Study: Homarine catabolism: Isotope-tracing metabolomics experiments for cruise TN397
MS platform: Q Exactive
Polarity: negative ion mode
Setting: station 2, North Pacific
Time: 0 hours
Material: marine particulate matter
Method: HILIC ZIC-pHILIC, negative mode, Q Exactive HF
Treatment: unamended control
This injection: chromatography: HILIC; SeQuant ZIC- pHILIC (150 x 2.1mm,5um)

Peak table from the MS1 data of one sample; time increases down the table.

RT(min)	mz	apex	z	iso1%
2.63	122.0349	5.3e5	-	-
2.63	117.0196	1.0e5	-	-
2.63	191.0567	5.2e4	-	-
2.63	243.0999	5.2e4	-	-
2.64	93.0083	4.1e5	-	-
2.64	110.0236	9.9e4	-	-
2.64	178.0726	8.5e4	-	-
2.64	66.0166	8.3e4	-	-
2.64	85.0032	8.0e4	-	-
2.64	91.0389	7.7e4	-	-
2.64	61.0039	7.0e4	-	-
2.64	230.1045	6.6e4	-	-
2.64	154.0613	6.4e4	-	-
2.64	93.0195	6.2e4	-	-
2.64	112.0141	5.8e4	-	-
2.64	185.0457	5.4e4	-	-
2.64	242.1045	5.4e4	-	-
2.66	143.0704	5.7e4	-	-
2.66	168.0771	5.0e4	-	-
2.66	187.0811	4.5e4	-	-
2.67	116.0342	5.6e4	-	-
2.67	148.0701	5.5e4	-	-
2.69	221.0677	6.8e4	-	-
2.70	213.0732	9.6e4	-	-
2.70	336.3276	7.5e4	-	-
2.70	115.0056	5.8e4	-	-
2.73	214.0804	8.5e4	-	-
2.78	98.9657	2.3e5	-	-
2.78	61.0270	1.1e5	-	-
2.78	117.0194	1.1e5	-	-
2.78	241.0841	5.4e4	-	-
2.78	164.0651	5.0e4	-	-
2.80	119.0603	1.7e5	-	-
2.80	204.0886	1.3e5	-	-
2.80	61.0359	1.1e5	-	-
2.80	176.0571	8.1e4	-	-
2.80	107.0603	5.4e4	-	-
2.81	199.0617	5.6e4	-	-
2.83	61.0007	5.4e5	-	-
2.83	108.0322	5.7e4	-	-
2.83	134.0543	5.6e4	-	-
2.83	164.0570	5.3e4	-	-
2.83	203.0561	5.1e4	-	-
2.83	135.0383	4.5e4	-	-
2.84	110.0712	5.1e4	-	-
2.86	227.1048	8.5e4	-	-
2.86	151.0505	8.1e4	-	-
2.86	178.0614	7.6e4	-	-
2.86	147.0555	6.6e4	-	-
2.86	149.0541	5.5e4	-	-
2.86	91.0388	5.3e4	-	-
2.86	116.0342	5.3e4	-	-
2.86	180.0773	5.2e4	-	-
2.87	176.0934	5.0e4	-	-
2.95	80.0242	8.8e4	-	-
2.96	222.9697	6.2e4	-	-
2.96	239.1125	4.6e4	-	-
2.98	96.9837	5.5e4	-	-
2.98	112.0141	4.9e4	-	-
2.99	110.0712	6.6e4	-	-
2.99	176.0570	5.7e4	-	-
3.01	108.0385	1.3e5	-	-
3.01	137.0710	5.8e4	-	-
3.01	237.0892	5.7e4	-	-
3.01	115.0057	5.1e4	-	-
3.01	248.9005	4.3e4	-	-
3.02	61.1154	2.6e5	-	-
3.02	239.1399	7.6e4	-	-
3.02	111.0076	6.9e4	-	-
3.04	117.0195	1.2e5	-	-
3.04	243.0997	9.1e4	-	-
3.04	337.9063	6.3e4	-	-
3.04	179.0568	6.2e4	-	-
3.04	105.9823	6.1e4	-	-
3.04	238.1275	6.0e4	-	-
3.04	211.9123	5.8e4	-	-
3.04	137.0539	5.6e4	-	-
3.04	152.0821	5.4e4	-	-
3.05	215.0558	2.2e5	-	-
3.05	93.0276	9.2e4	-	-
3.05	115.0138	5.5e4	-	-
3.05	99.0439	4.9e4	-	-
3.07	135.9700	1.1e5	-	-
3.07	117.0194	1.0e5	-	-
3.08	249.9701	2.3e5	-	-
3.08	61.0430	7.3e4	-	-
3.10	114.9352	1.8e5	-	-
3.10	157.0114	6.9e4	-	-
3.10	100.0029	5.3e4	-	-
3.11	214.0797	1.0e5	-	-
3.11	194.9098	8.1e4	-	-
3.11	82.9598	6.8e4	-	-
3.11	171.1383	6.0e4	-	-
3.11	221.1546	5.9e4	-	-
3.11	243.0178	5.5e4	-	-
3.13	289.0931	1.2e5	-	-
3.13	192.9128	7.8e4	-	-
3.13	61.0061	5.9e4	-	-
3.13	119.0434	4.8e4	-	-
3.14	198.0780	2.1e5	-	-
3.14	216.0888	1.6e5	-	-
3.14	225.0890	1.4e5	-	-
3.14	199.0733	1.2e5	-	-
3.14	230.1046	1.0e5	-	-
3.14	147.0301	1.0e5	-	-
3.14	143.0354	8.6e4	-	-
3.14	151.0504	8.3e4	-	-
3.14	193.0726	8.3e4	-	-
3.14	122.0543	8.1e4	-	-
3.14	159.0299	7.5e4	-	-
3.14	176.0935	7.1e4	-	-
3.14	218.1045	7.0e4	-	-
3.14	119.0478	6.7e4	-	-
3.14	124.0587	4.9e4	-	-
3.14	199.0618	4.8e4	-	-
3.16	169.0512	1.1e5	-	-
3.16	103.0290	5.9e4	-	-
3.16	224.0940	4.3e4	-	-
3.18	112.0141	5.9e4	-	-
3.18	241.0841	4.9e4	-	-
3.19	110.9746	2.3e5	-	-
3.19	248.7667	9.0e4	-	-
3.19	136.9475	5.5e4	-	-
3.21	115.0057	7.2e4	-	-
3.21	180.0773	6.0e4	-	-
3.21	249.1773	5.6e4	-	-
3.21	106.0971	5.4e4	-	-
3.22	140.0456	1.5e5	-	-
3.22	164.0651	5.3e4	-	-
3.24	160.9718	6.4e4	-	-
3.25	76.9868	4.3e5	-	-
3.25	131.0605	4.8e4	-	-
3.25	165.0408	4.7e4	-	-
3.25	115.0026	4.6e4	-	-
3.27	86.0236	5.0e5	-	-
3.27	96.0556	4.8e5	-	-
3.27	69.0082	4.2e5	-	-
3.27	65.9973	4.1e5	-	-
3.27	134.0713	3.9e5	-	-
3.27	108.0192	3.8e5	-	-
3.27	177.0775	3.5e5	-	-
3.27	112.0505	3.0e5	-	-
3.27	98.0236	3.0e5	-	-
3.27	125.0346	2.9e5	-	-
3.27	104.0243	2.6e5	-	-
3.27	84.0191	2.6e5	-	-
3.27	98.0348	2.4e5	-	-
3.27	161.0825	2.1e5	-	-
3.27	151.0616	2.0e5	-	-
3.27	94.0399	1.9e5	-	-
3.27	158.0464	1.7e5	-	-
3.27	137.0458	1.6e5	-	-
3.27	166.0615	1.6e5	-	-
3.27	122.0713	1.5e5	-	-
3.27	117.0197	1.4e5	-	-
3.27	94.0035	1.4e5	-	-
3.27	176.0571	1.3e5	-	-
3.27	149.0823	1.2e5	-	-
3.27	178.0727	1.1e5	-	-
3.27	137.0710	9.4e4	-	-
3.27	179.0568	8.9e4	-	-
3.27	137.0540	8.3e4	-	-
3.27	85.0031	7.8e4	-	-
3.27	126.0663	7.7e4	-	-
3.27	93.0193	7.5e4	-	-
3.27	126.0298	7.4e4	-	-
3.27	108.0322	7.2e4	-	-
3.27	178.0615	7.1e4	-	-
3.27	149.0540	7.1e4	-	-
3.27	116.0342	6.7e4	-	-
3.27	252.1004	6.4e4	-	-
3.27	251.1049	5.9e4	-	-
3.27	123.0302	5.7e4	-	-
3.27	257.1156	5.5e4	-	-
3.27	173.0575	4.9e4	-	-
3.27	148.0871	4.5e4	-	-
3.27	118.0036	4.3e4	-	-
3.28	188.0573	1.1e5	-	-
3.28	164.0709	6.4e4	-	-
3.28	178.0264	6.1e4	-	-
3.28	158.0545	5.7e4	-	-
3.30	187.0812	6.6e4	-	-
3.30	135.0384	6.5e4	-	-
3.30	255.0999	6.5e4	-	-
3.30	229.0843	5.5e4	-	-
3.30	114.0549	4.9e4	-	-
3.31	61.0360	1.1e5	-	-
3.31	222.9695	4.3e4	-	-
3.33	82.9530	3.9e5	-	-
3.33	119.0604	2.4e5	-	-
3.33	84.9500	1.4e5	-	-
3.33	146.0463	1.4e5	-	-
3.33	176.0822	8.7e4	-	-
3.33	148.0700	5.8e4	-	-
3.33	226.9781	5.4e4	-	-
3.33	152.0820	5.3e4	-	-
3.33	157.0114	5.1e4	-	-
3.34	122.0237	3.7e5	-	-
3.34	61.0271	1.1e5	-	-
3.34	61.0039	7.8e4	-	-
